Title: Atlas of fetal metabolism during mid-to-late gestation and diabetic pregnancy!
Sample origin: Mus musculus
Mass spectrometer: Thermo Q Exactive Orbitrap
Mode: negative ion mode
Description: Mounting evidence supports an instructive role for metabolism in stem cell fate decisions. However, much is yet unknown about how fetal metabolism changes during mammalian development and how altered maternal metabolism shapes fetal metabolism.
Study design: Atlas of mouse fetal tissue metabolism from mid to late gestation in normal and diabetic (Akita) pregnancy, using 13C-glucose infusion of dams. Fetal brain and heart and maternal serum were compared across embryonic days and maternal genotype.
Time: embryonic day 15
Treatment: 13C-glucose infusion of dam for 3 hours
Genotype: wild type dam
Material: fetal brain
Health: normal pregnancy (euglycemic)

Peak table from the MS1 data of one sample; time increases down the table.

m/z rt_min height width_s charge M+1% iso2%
315.8847 16.12 2.3e4 226 - - -
408.9001 16.12 2.0e4 213 - - -
122.9662 16.18 2.0e5 228 - - -
436.8254 16.18 2.0e4 227 - - -
183.0275 16.24 1.2e5 73 - - -
392.8625 16.24 5.7e4 192 - - -
332.8955 16.24 5.6e4 202 1 20 -
182.8997 16.24 5.2e4 31 - - -
184.8957 16.24 1.8e4 38 - - -
330.8591 16.24 1.4e4 224 - - -
414.8442 16.30 4.7e4 209 1 23 -
330.9212 16.30 2.6e4 195 - - -
350.8937 16.30 1.3e4 203 - - -
406.9014 16.35 1.8e5 230 - - -
148.9606 16.35 1.7e4 247 - - -
272.9161 16.35 1.2e4 139 - - -
388.8530 16.41 1.6e4 160 - - -
394.8588 16.41 1.5e4 198 - - -
526.8465 16.41 1.2e4 139 - - -
251.9465 16.47 3.0e4 206 1 23 -
354.9031 16.47 1.7e4 188 - - -
270.8924 16.47 1.6e4 199 - - -
316.8816 16.47 1.6e4 240 - - -
292.9157 16.47 1.5e4 145 - - -
256.9153 16.53 1.4e4 198 - - -
198.9484 16.58 1.7e4 163 - - -
212.9495 16.58 1.5e4 178 - - -
314.8853 16.70 1.3e5 234 - - -
182.9788 16.70 3.2e4 73 - - -
372.8754 16.70 2.5e4 202 1 32 -
168.9600 16.70 2.1e4 191 - - -
372.9139 16.70 1.5e4 178 - - -
430.8180 16.70 1.3e4 172 - - -
329.9237 16.76 3.9e4 220 - - -
232.9362 16.76 1.3e4 237 - - -
370.8924 16.76 1.3e4 142 - - -
498.8263 16.82 1.5e4 258 - - -
238.8899 16.82 1.4e4 45 - - -
154.9584 16.87 6.1e4 222 - - -
184.9856 16.87 3.0e4 38 - - -
232.9488 16.87 2.0e4 146 - - -
276.9257 16.87 1.5e4 195 - - -
154.9709 16.93 2.7e4 163 - - -
152.9823 16.93 1.5e4 170 - - -
173.9689 16.93 1.4e4 174 - - -
184.8946 16.99 3.1e4 14 - - -
182.9357 17.11 1.3e5 62 - - -
156.9070 17.11 5.0e4 45 1 20 34
185.0253 17.11 3.5e4 86 - - -
94.9691 17.11 2.0e4 110 - - -
160.9086 17.11 1.9e4 48 - - -
255.9180 17.11 1.9e4 219 - - -
182.9876 17.16 9.7e4 45 - - -
184.9331 17.16 4.0e4 107 - - -
238.8908 17.16 1.2e4 62 - - -
354.8778 17.22 7.7e4 219 - - -
254.9306 17.28 1.8e4 135 - - -
206.9365 17.28 1.6e4 281 - - -
316.0440 17.28 1.3e4 282 - - -
194.9635 17.28 1.2e4 135 - - -
328.8869 17.28 1.2e4 170 - - -
75.0074 17.33 2.3e5 27 - - -
122.0233 17.33 1.2e4 311 - - -
254.9185 17.39 1.7e5 233 - - -
336.8673 17.39 4.1e4 233 - - -
290.0287 17.39 3.8e4 295 - - -
182.8966 17.44 9.7e4 14 - - -
376.8596 17.44 6.1e4 93 - - -
276.9007 17.44 2.8e4 138 - - -
320.8901 17.44 1.9e4 79 - - -
294.9109 17.56 5.0e4 117 - - -
306.8966 17.56 2.8e4 62 - - -
355.8775 17.56 1.6e4 103 - - -
247.9300 17.56 1.2e4 51 - - -
222.9142 17.62 9.9e4 282 - - -
180.9570 17.62 8.1e4 295 1 14 -
520.8080 17.62 2.1e4 69 - - -
420.8491 17.62 1.5e4 34 - - -
189.9575 17.62 1.4e4 51 - - -
377.8588 17.62 1.3e4 79 - - -
290.8879 17.62 1.3e4 34 - - -
194.9513 17.68 1.1e5 198 - - -
224.9148 17.68 4.5e4 58 - - -
272.0182 17.68 2.6e4 295 - - -
332.8727 17.68 1.8e4 27 - - -
300.9035 17.68 1.6e4 62 - - -
184.8949 17.73 3.2e4 21 - - -
316.8924 17.73 2.7e4 45 - - -
248.9269 17.73 1.4e4 58 - - -
362.8622 17.73 1.2e4 24 - - -
246.9292 17.79 9.3e4 65 - - -
234.9441 17.79 4.3e4 62 - - -
262.9074 17.79 3.6e4 58 - - -
146.9647 17.79 3.3e4 62 - - -
182.9434 17.79 2.2e4 58 - - -
323.8736 17.79 2.1e4 31 - - -
296.8817 17.79 1.3e4 138 - - -
344.8519 17.79 1.2e4 107 - - -
476.8170 17.79 1.2e4 31 - - -
328.8781 17.85 6.7e4 45 - - -
312.0105 17.85 5.6e4 72 - - -
312.9011 17.85 4.6e4 48 - - -
300.9159 17.85 3.8e4 41 - - -
426.8543 17.85 3.1e4 31 - - -
342.8721 17.85 2.9e4 48 - - -
460.8422 17.85 2.8e4 44 - - -
260.9229 17.85 2.4e4 55 - - -
288.8862 17.85 2.3e4 55 - - -
95.0037 17.85 2.0e4 124 - - -
442.8301 17.85 1.6e4 34 - - -
377.9821 17.90 4.6e4 48 - - -
143.9142 17.90 3.6e4 30 - - -
264.9078 17.90 3.4e4 48 - - -
448.8359 17.90 3.4e4 24 - - -
335.8823 17.90 3.1e4 20 - - -
434.8412 17.90 3.1e4 27 - - -
105.9345 17.90 2.8e4 48 - - -
352.8931 17.90 2.6e4 51 - - -
482.8247 17.90 2.6e4 34 - - -
429.8360 17.90 2.5e4 14 - - -
330.8797 17.90 2.3e4 27 - - -
292.9081 17.90 2.3e4 51 - - -
378.8725 17.90 2.0e4 30 - - -
382.8643 17.90 1.8e4 31 - - -
343.8700 17.90 1.8e4 27 - - -
548.7937 17.90 1.4e4 31 - - -
286.9218 17.90 1.3e4 41 - - -
266.9286 17.96 9.4e4 55 - - -
291.8946 17.96 5.8e4 24 - - -
394.8493 17.96 4.8e4 24 - - -
368.8677 17.96 3.6e4 13 - - -
318.8874 17.96 3.5e4 17 - - -
421.8493 17.96 3.2e4 17 - - -
436.8432 17.96 3.1e4 17 - - -
338.8837 17.96 3.0e4 14 - - -
370.8718 17.96 2.9e4 34 - - -
388.8640 17.96 2.5e4 17 - - -
432.8570 17.96 2.3e4 37 - - -
283.9059 17.96 2.2e4 24 - - -
474.8306 17.96 2.2e4 21 - - -
500.8121 17.96 1.9e4 21 - - -
483.9459 17.96 1.2e4 24 - - -
182.9907 18.02 1.1e5 55 - - -
372.8925 18.02 8.2e4 27 - - -
332.9001 18.02 6.2e4 34 - - -
344.8757 18.02 5.9e4 24 - - -
389.8691 18.02 5.8e4 17 - - -
303.9017 18.02 5.6e4 20 - - -
336.8878 18.02 5.2e4 20 - - -
397.8579 18.02 5.0e4 24 - - -
311.8903 18.02 4.7e4 27 - - -
250.9199 18.02 4.4e4 24 - - -
417.8549 18.02 4.3e4 27 - - -
478.8563 18.02 4.0e4 31 - - -
306.9210 18.02 3.9e4 37 - - -
371.8694 18.02 3.6e4 17 - - -
540.8194 18.02 2.9e4 20 - - -
477.8330 18.02 2.8e4 14 - - -
406.8686 18.02 2.6e4 14 - - -
331.8928 18.02 2.6e4 13 - - -
418.8655 18.02 2.6e4 24 - - -
441.8450 18.02 2.5e4 10 - - -
239.9288 18.02 2.4e4 17 - - -
374.8718 18.02 2.3e4 27 - - -
363.8817 18.02 2.2e4 13 - - -
210.0794 18.02 1.7e4 24 - - -
589.9099 18.02 1.6e4 14 - - -
438.8639 18.07 6.2e4 24 - - -
409.8657 18.07 6.1e4 24 - - -
356.8842 18.07 5.8e4 24 - - -
364.8718 18.07 5.6e4 20 - - -
373.8842 18.07 5.2e4 24 - - -
450.8406 18.07 4.5e4 24 - - -
495.8342 18.07 4.2e4 27 - - -
503.8228 18.07 4.2e4 31 - - -
515.8300 18.07 4.1e4 21 - - -
184.9884 18.07 4.0e4 58 - - -
384.8750 18.07 3.8e4 24 - - -
556.8043 18.07 3.6e4 27 - - -
346.8873 18.07 3.3e4 21 - - -
101.9794 18.07 3.0e4 62 - - -
462.8478 18.07 3.0e4 27 - - -
513.8202 18.07 2.7e4 24 - - -
376.8650 18.07 2.7e4 20 - - -
313.9018 18.07 2.5e4 20 - - -
555.8089 18.07 2.4e4 21 - - -
320.9021 18.07 2.3e4 24 - - -
576.8008 18.07 2.3e4 21 - - -
439.8616 18.07 2.2e4 20 - - -
396.8600 18.07 2.1e4 20 - - -
568.8119 18.07 2.1e4 21 - - -
416.8630 18.07 2.0e4 17 - - -
469.8448 18.07 2.0e4 13 - - -
182.9549 18.13 1.1e5 236 - - -
100.9949 18.13 7.7e4 24 - - -
368.3826 18.13 6.3e4 27 - - -
538.8188 18.13 5.6e4 20 - - -
452.8513 18.13 5.2e4 27 - - -
419.8656 18.13 4.5e4 24 - - -
333.8977 18.13 4.3e4 24 - - -
386.8799 18.13 4.0e4 27 - - -
548.8152 18.13 3.5e4 20 - - -
485.8368 18.13 3.0e4 27 - - -
470.8364 18.13 2.6e4 27 - - -
472.8478 18.13 2.3e4 14 - - -
138.9815 18.13 1.5e4 212 - - -
205.1587 18.13 1.5e4 41 - - -
171.0763 18.13 1.4e4 289 - - -
559.8126 18.19 2.2e5 24 1 11 -
546.8232 18.19 1.9e5 31 - - -
632.7895 18.19 1.4e5 24 1 23 -
771.7409 18.19 1.3e5 20 1 15 -
484.8491 18.19 1.3e5 31 - - -
654.7855 18.19 1.3e5 24 - - -
738.7545 18.19 1.3e5 20 1 22 -
101.0117 18.19 1.0e5 38 - - -
526.8259 18.19 8.1e4 24 - - -
401.3685 18.19 8.0e4 24 - - -
453.8488 18.19 7.8e4 24 - - -
100.9729 18.19 7.0e4 24 - - -
844.7213 18.19 6.5e4 17 - - -
505.8331 18.19 5.7e4 27 - - -
366.8840 18.19 5.4e4 31 - - -
696.7749 18.19 5.4e4 20 - - -
760.7486 18.19 5.2e4 17 - - -
643.7944 18.19 4.1e4 20 - - -
560.3141 18.19 4.1e4 20 2 61 -
652.7885 18.19 4.0e4 27 - - -
719.2604 18.19 3.9e4 14 2 72 -
590.8131 18.19 3.3e4 24 - - -
523.8175 18.19 3.3e4 27 - - -
715.7530 18.19 3.1e4 24 - - -
697.7658 18.19 2.5e4 17 - - -
578.8130 18.19 2.5e4 14 - - -
655.2863 18.19 2.4e4 14 - - -
664.7788 18.19 2.2e4 17 - - -
103.0135 18.19 1.9e4 444 - - -
359.8908 18.19 1.7e4 21 - - -
930.6877 18.25 2.4e5 24 1 16 -
579.8081 18.25 2.1e5 20 1 18 -
685.7717 18.25 1.7e5 20 1 16 -
100.9872 18.25 9.7e4 31 - - -
802.7380 18.25 8.3e4 17 - - -
268.9237 18.25 8.2e4 34 - - -
908.7050 18.25 8.2e4 24 - - -
791.7370 18.25 8.1e4 20 - - -
314.8991 18.25 8.0e4 31 - - -
348.3866 18.25 8.0e4 24 2 54 -
877.7056 18.25 6.5e4 20 - - -
707.7666 18.25 6.4e4 24 - - -
897.7025 18.25 6.4e4 17 - - -
789.4012 18.25 6.2e4 17 - - -
754.0804 18.25 6.0e4 17 - - -
732.0914 18.25 5.4e4 17 - - -
558.8151 18.25 4.7e4 20 - - -
767.4113 18.25 4.6e4 13 - - -
122.9803 18.25 4.4e4 28 - - -
983.6694 18.25 3.9e4 17 - - -
866.7130 18.25 3.8e4 20 - - -
613.2964 18.25 3.8e4 24 - - -
813.7306 18.25 3.7e4 13 - - -
100.9698 18.25 3.6e4 20 - - -
84.9892 18.25 3.6e4 31 - - -
580.3104 18.25 3.5e4 17 2 108 -
758.7480 18.25 3.5e4 17 - - -
860.0442 18.25 3.4e4 17 - - -
343.8953 18.25 3.4e4 31 - - -
591.8007 18.25 3.1e4 17 - - -
950.6839 18.25 2.7e4 13 - - -
611.7970 18.25 2.6e4 20 - - -
821.7170 18.25 2.4e4 17 - - -
810.7264 18.25 2.1e4 13 - - -
122.9475 18.25 2.0e4 17 - - -
122.9503 18.25 2.0e4 27 - - -
184.8998 18.25 1.9e4 21 - - -
188.9660 18.25 1.8e4 34 - - -
293.1751 18.25 1.5e4 35 - - -
145.9821 18.30 2.2e5 24 - - -
96.9868 18.30 1.9e5 24 - - -
200.9562 18.30 1.8e5 59 - - -
134.9841 18.30 1.5e5 38 - - -
277.9240 18.30 1.1e5 34 - - -
100.9568 18.30 1.1e5 28 - - -
378.8849 18.30 9.0e4 34 - - -
601.8022 18.30 6.6e4 24 - - -
237.9313 18.30 6.4e4 24 - - -
356.9030 18.30 5.9e4 31 - - -
683.4375 18.30 5.7e4 17 - - -
246.9417 18.30 4.6e4 24 - - -
399.8693 18.30 4.3e4 24 - - -
165.9720 18.30 4.3e4 27 - - -
666.2780 18.30 4.1e4 20 - - -
100.9891 18.30 3.8e4 28 - - -
187.9542 18.30 3.8e4 21 - - -
609.7881 18.30 3.5e4 28 - - -
81.9896 18.30 3.5e4 31 - - -
295.4045 18.30 3.5e4 24 - - -
440.8848 18.30 3.1e4 34 - - -
141.0211 18.30 2.8e4 21 - - -
253.9263 18.30 2.6e4 31 - - -
164.9767 18.30 2.5e4 21 - - -
99.0049 18.30 2.4e4 45 - - -
150.9611 18.30 2.2e4 14 - - -
200.0022 18.30 1.7e4 508 - - -
104.9986 18.30 1.3e4 155 - - -
101.0109 18.36 1.7e5 21 - - -
100.0002 18.36 1.5e5 31 - - -
101.9874 18.36 1.3e5 31 - - -
182.9553 18.36 1.2e5 193 - - -
100.9877 18.36 1.2e5 24 - - -
102.9884 18.36 1.0e5 31 - - -
673.7638 18.36 8.9e4 14 - - -
182.9871 18.36 8.8e4 28 - - -
160.9634 18.36 6.7e4 38 - - -
746.7460 18.36 6.3e4 17 - - -
122.9615 18.36 6.2e4 24 - - -
178.9743 18.36 6.1e4 45 - - -
693.7600 18.36 5.9e4 24 - - -
726.7456 18.36 5.8e4 17 - - -
124.0001 18.36 5.5e4 27 - - -
143.0311 18.36 5.0e4 31 - - -
779.7288 18.36 4.9e4 17 - - -
147.9614 18.36 4.8e4 24 - - -
662.7722 18.36 4.6e4 28 - - -
82.9733 18.36 4.4e4 59 - - -
122.9518 18.36 4.2e4 28 - - -
832.7097 18.36 3.8e4 10 - - -
99.0412 18.36 3.6e4 24 - - -
228.9566 18.36 3.5e4 21 - - -
184.9531 18.36 3.5e4 45 - - -
704.7632 18.36 3.4e4 20 - - -
768.7333 18.36 2.9e4 27 - - -
905.6891 18.36 2.8e4 17 - - -
166.9488 18.36 2.7e4 14 - - -
852.7125 18.36 2.7e4 20 - - -
100.9902 18.36 2.6e4 28 - - -
228.9193 18.36 1.9e4 27 - - -
188.9101 18.36 1.9e4 17 - - -
132.9658 18.36 1.8e4 89 - - -
166.8990 18.36 1.8e4 21 - - -
375.8680 18.42 1.9e5 14 - - -
628.7685 18.42 1.6e5 14 - - -
840.6968 18.42 1.4e5 14 - - -
183.0292 18.42 1.4e5 35 - - -
620.7815 18.42 1.0e5 17 - - -
946.6610 18.42 8.1e4 10 - - -
734.7329 18.42 7.7e4 14 - - -
100.9736 18.42 6.9e4 38 - - -
587.7953 18.42 6.7e4 17 - - -
567.7994 18.42 6.3e4 14 - - -
640.7771 18.42 5.6e4 14 - - -
461.8360 18.42 5.3e4 14 - - -
100.9784 18.42 3.5e4 38 - - -
114.9999 18.42 2.8e4 62 - - -
168.9716 18.42 2.1e4 14 - - -
184.9398 18.42 1.5e4 21 - - -
456.8331 18.47 2.1e5 17 - - -
522.8045 18.47 1.8e5 17 - - -
100.9578 18.47 1.0e5 38 - - -
562.7971 18.47 7.3e4 14 - - -
100.9953 18.47 6.0e4 28 - - -
185.0269 18.47 5.2e4 79 - - -
328.8874 18.47 3.6e4 14 - - -
312.8745 18.47 3.3e4 14 - - -
122.9817 18.47 2.7e4 28 - - -
146.9855 18.47 1.8e4 31 - - -
288.8949 18.53 1.7e5 18 - - -
246.9030 18.53 6.0e4 18 - - -
372.8770 18.53 4.1e4 14 - - -
266.9130 18.53 4.0e4 21 - - -
106.0396 18.53 3.1e4 45 - - -
144.9663 18.53 1.5e4 48 - - -
448.7885 18.59 2.2e5 14 - - -
382.8170 18.59 2.1e5 17 - - -
178.9328 18.59 8.0e4 35 - - -
426.8068 18.59 7.9e4 14 - - -
548.7444 18.59 7.7e4 10 - - -
187.9331 18.59 6.2e4 31 - - -
328.8485 18.59 5.4e4 14 - - -
504.7542 18.59 3.9e4 14 - - -
384.8150 18.59 3.9e4 14 - - -
182.9788 18.59 3.1e4 21 - - -
282.9024 18.59 2.2e4 14 - - -
464.7622 18.65 1.6e5 14 - - -
182.8957 18.65 1.2e5 28 - - -
404.8249 18.65 1.1e5 28 - - -
262.8773 18.65 9.1e4 38 - - -
216.9299 18.65 7.0e4 31 - - -
564.7183 18.65 7.0e4 17 - - -
542.7361 18.65 5.7e4 31 - - -
160.9396 18.65 4.2e4 34 - - -
138.8967 18.65 4.0e4 38 - - -
306.8666 18.65 3.0e4 35 - - -
138.9818 18.65 2.8e4 48 - - -
406.8225 18.65 2.2e4 13 - - -
182.8645 18.65 1.8e4 13 - - -
116.9907 18.71 1.5e5 38 - - -
398.7908 18.71 1.5e5 35 - - -
480.7362 18.71 1.5e5 41 - - -
442.7807 18.71 1.1e5 31 - - -
